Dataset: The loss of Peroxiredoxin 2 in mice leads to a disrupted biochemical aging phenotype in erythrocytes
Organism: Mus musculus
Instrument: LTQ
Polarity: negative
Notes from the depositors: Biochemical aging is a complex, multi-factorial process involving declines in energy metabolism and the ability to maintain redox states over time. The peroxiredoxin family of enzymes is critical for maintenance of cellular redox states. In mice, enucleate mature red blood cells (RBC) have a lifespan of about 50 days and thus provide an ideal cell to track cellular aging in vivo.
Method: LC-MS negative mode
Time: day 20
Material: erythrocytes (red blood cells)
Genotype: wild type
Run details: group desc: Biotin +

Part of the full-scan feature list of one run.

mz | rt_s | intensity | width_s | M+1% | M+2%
501.2 | 246 | 1.5e3 | 3 | - | -
606.5 | 246 | 1.3e3 | 8 | - | -
482.4 | 246 | 2.0e3 | 4 | - | -
412.3 | 246 | 1.8e3 | 3 | - | -
534.5 | 246 | 1.4e3 | 4 | - | -
193.1 | 247 | 2.4e3 | 29 | - | -
272.4 | 247 | 1.9e3 | 3 | - | -
518.5 | 247 | 1.8e3 | 7 | - | -
326.5 | 247 | 1.8e3 | 8 | - | -
448.2 | 247 | 1.5e3 | 5 | - | -
387.7 | 247 | 1.5e3 | 4 | - | -
292.3 | 247 | 1.4e3 | 5 | - | -
474.0 | 247 | 2.1e3 | 3 | - | -
367.4 | 247 | 1.7e3 | 12 | - | -
463.0 | 247 | 1.7e3 | 4 | - | -
436.7 | 247 | 1.4e3 | 6 | - | -
348.9 | 247 | 1.4e3 | 3 | - | -
286.6 | 248 | 2.9e3 | 4 | - | -
417.0 | 248 | 2.3e3 | 7 | - | -
485.7 | 248 | 1.7e3 | 10 | - | -
476.5 | 248 | 2.2e3 | 1 | - | -
332.5 | 248 | 1.6e3 | 12 | - | -
423.8 | 248 | 1.5e3 | 6 | - | -
345.7 | 248 | 1.5e3 | 8 | - | -
455.7 | 248 | 1.4e3 | 4 | - | -
449.1 | 248 | 1.4e3 | 3 | - | -
421.7 | 248 | 1.4e3 | 3 | - | -
472.5 | 248 | 1.4e3 | 3 | - | -
370.6 | 248 | 3.2e3 | 3 | - | -
294.1 | 248 | 2.3e3 | 3 | - | -
398.9 | 248 | 2.0e3 | 3 | - | -
355.9 | 248 | 2.0e3 | 3 | - | -
381.1 | 248 | 1.9e3 | 2 | - | -
240.2 | 248 | 1.9e3 | 5 | - | -
343.6 | 248 | 1.4e3 | 3 | - | -
314.9 | 249 | 4.8e3 | 2 | - | -
250.2 | 249 | 2.6e3 | 7 | - | -
252.1 | 249 | 2.4e3 | 2 | - | -
642.4 | 249 | 1.7e3 | 4 | - | -
523.9 | 249 | 1.7e3 | 5 | - | -
